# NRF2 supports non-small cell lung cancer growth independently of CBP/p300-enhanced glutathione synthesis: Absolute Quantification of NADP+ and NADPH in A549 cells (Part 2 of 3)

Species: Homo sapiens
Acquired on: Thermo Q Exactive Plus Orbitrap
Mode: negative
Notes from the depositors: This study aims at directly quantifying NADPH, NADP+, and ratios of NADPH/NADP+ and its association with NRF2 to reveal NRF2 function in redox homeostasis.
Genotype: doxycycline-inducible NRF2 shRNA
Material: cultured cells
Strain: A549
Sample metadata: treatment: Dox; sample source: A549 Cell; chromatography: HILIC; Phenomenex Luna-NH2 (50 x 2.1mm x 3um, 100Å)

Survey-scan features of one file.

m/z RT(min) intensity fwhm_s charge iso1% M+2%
778.009 0.56 2.6e5 2 - - -
79.563 0.56 2.3e5 3 - - -
113.025 0.57 2.0e6 6 - - -
686.520 0.57 1.6e6 6 - - -
510.026 0.57 1.5e6 10 - - -
679.010 0.57 1.2e6 5 - - -
638.009 0.57 1.0e6 2 - - -
879.548 0.57 1.0e6 2 2 139 -
850.526 0.57 1.0e6 5 - - -
831.036 0.57 8.0e5 6 2 61 -
101.025 0.57 7.8e5 4 - - -
710.026 0.57 3.0e5 8 - - -
68.783 0.57 2.8e5 5 - - -
89.025 0.57 1.2e6 5 - - -
724.985 0.57 1.1e6 10 - - -
744.014 0.57 1.1e6 6 - - -
501.242 0.57 1.1e6 2 - - -
153.017 0.57 9.4e5 5 - - -
583.246 0.57 9.0e5 2 - - -
720.514 0.57 6.1e5 8 - - -
659.003 0.57 5.7e5 10 - - -
826.017 0.57 5.6e5 6 - - -
665.250 0.57 5.3e5 3 - - -
88.564 0.57 4.7e5 4 - - -
119.035 0.57 4.6e5 6 - - -
143.035 0.58 4.7e5 6 - - -
747.254 0.58 3.7e5 2 - - -
71.022 0.58 3.3e5 9 - - -
131.091 0.58 9.1e5 5 - - -
802.517 0.58 5.6e5 5 - - -
790.535 0.58 5.6e5 5 - - -
540.080 0.58 4.8e5 3 - - -
323.096 0.58 4.3e5 6 - - -
72.073 0.58 1.8e5 8 - - -
71.014 0.59 1.9e6 3 - - -
709.022 0.59 1.2e6 10 - - -
346.019 0.59 1.1e6 15 - - -
206.005 0.59 8.7e5 10 - - -
674.038 0.59 8.6e5 5 - - -
411.991 0.59 8.4e5 10 - - -
